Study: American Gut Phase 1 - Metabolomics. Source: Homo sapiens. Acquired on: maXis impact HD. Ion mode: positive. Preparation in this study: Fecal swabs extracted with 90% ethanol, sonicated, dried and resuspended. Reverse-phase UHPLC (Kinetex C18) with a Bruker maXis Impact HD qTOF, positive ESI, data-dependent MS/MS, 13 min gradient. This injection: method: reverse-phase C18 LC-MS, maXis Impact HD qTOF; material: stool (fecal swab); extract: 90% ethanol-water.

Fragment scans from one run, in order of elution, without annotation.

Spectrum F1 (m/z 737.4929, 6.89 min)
mz 735.4875 | abundance 999
mz 737.4930 | abundance 116

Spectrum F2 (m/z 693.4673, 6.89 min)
mz 691.4608 | abundance 999
mz 693.4661 | abundance 102

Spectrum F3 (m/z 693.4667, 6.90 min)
mz 691.4609 | abundance 999
mz 693.4667 | abundance 106

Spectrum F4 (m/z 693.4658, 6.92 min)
mz 691.4614 | abundance 999
mz 693.4671 | abundance 102

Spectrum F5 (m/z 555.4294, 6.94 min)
mz 255.2326 | abundance 999
mz 256.2360 | abundance 171
mz 537.4001 | abundance 149
mz 538.4052 | abundance 52
mz 555.4288 | abundance 63

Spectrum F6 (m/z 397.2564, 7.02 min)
mz 79.0571 | abundance 77
mz 93.0699 | abundance 97
mz 109.1004 | abundance 90
mz 127.0775 | abundance 84
mz 145.1022 | abundance 93
mz 203.1796 | abundance 55
mz 227.9723 | abundance 61
mz 240.1708 | abundance 61
mz 251.3114 | abundance 158
mz 264.1247 | abundance 93
mz 299.1553 | abundance 68
mz 327.0803 | abundance 71
mz 339.7137 | abundance 68
mz 379.3032 | abundance 103
mz 397.2588 | abundance 999

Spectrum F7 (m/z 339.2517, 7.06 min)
mz 337.2317 | abundance 26
mz 339.2511 | abundance 999

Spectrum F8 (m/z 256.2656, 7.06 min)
mz 85.1007 | abundance 42
mz 88.0750 | abundance 56
mz 111.1194 | abundance 32
mz 153.0732 | abundance 38
mz 169.1010 | abundance 39
mz 215.2482 | abundance 39
mz 252.9116 | abundance 35
mz 253.9300 | abundance 36
mz 256.2650 | abundance 999

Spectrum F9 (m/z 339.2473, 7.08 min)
mz 97.0999 | abundance 78
mz 125.1319 | abundance 70
mz 135.1226 | abundance 66
mz 142.9908 | abundance 84
mz 145.0744 | abundance 54
mz 164.9286 | abundance 60
mz 171.1159 | abundance 42
mz 181.0620 | abundance 72
mz 187.1388 | abundance 58
mz 225.1775 | abundance 70
mz 227.1450 | abundance 58
mz 262.2527 | abundance 40
mz 279.2354 | abundance 64
mz 315.8629 | abundance 54
mz 323.2372 | abundance 46
mz 337.1599 | abundance 46
mz 337.2583 | abundance 92
mz 339.2521 | abundance 999

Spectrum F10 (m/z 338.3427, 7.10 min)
mz 83.0837 | abundance 264
mz 85.1026 | abundance 382
mz 121.1007 | abundance 397
mz 123.1166 | abundance 617
mz 129.0661 | abundance 279
mz 135.1177 | abundance 279
mz 172.0917 | abundance 455
mz 177.1624 | abundance 323
mz 184.1642 | abundance 529
mz 198.1774 | abundance 382
mz 219.2042 | abundance 573
mz 265.1920 | abundance 235
mz 286.2602 | abundance 529
mz 320.2888 | abundance 764
mz 321.2121 | abundance 309
mz 321.3125 | abundance 543
mz 338.3442 | abundance 999

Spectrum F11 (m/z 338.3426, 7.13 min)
mz 81.0740 | abundance 151
mz 83.0853 | abundance 96
mz 95.0875 | abundance 55
mz 97.1003 | abundance 63
mz 111.0815 | abundance 55
mz 114.0916 | abundance 55
mz 135.1009 | abundance 80
mz 149.1301 | abundance 50
mz 153.1235 | abundance 61
mz 212.2041 | abundance 74
mz 227.1880 | abundance 72
mz 240.2373 | abundance 58
mz 249.0736 | abundance 47
mz 254.2487 | abundance 50
mz 303.1128 | abundance 83
mz 303.3150 | abundance 50
mz 321.3088 | abundance 74
mz 338.3446 | abundance 999

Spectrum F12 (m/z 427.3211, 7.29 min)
mz 119.0861 | abundance 433
mz 133.0870 | abundance 457
mz 138.0903 | abundance 445
mz 191.1815 | abundance 385
mz 253.1617 | abundance 349
mz 255.1329 | abundance 289
mz 264.2409 | abundance 373
mz 312.8389 | abundance 193
mz 320.3019 | abundance 361
mz 384.1006 | abundance 325
mz 392.2589 | abundance 253
mz 425.1978 | abundance 205
mz 425.2966 | abundance 999
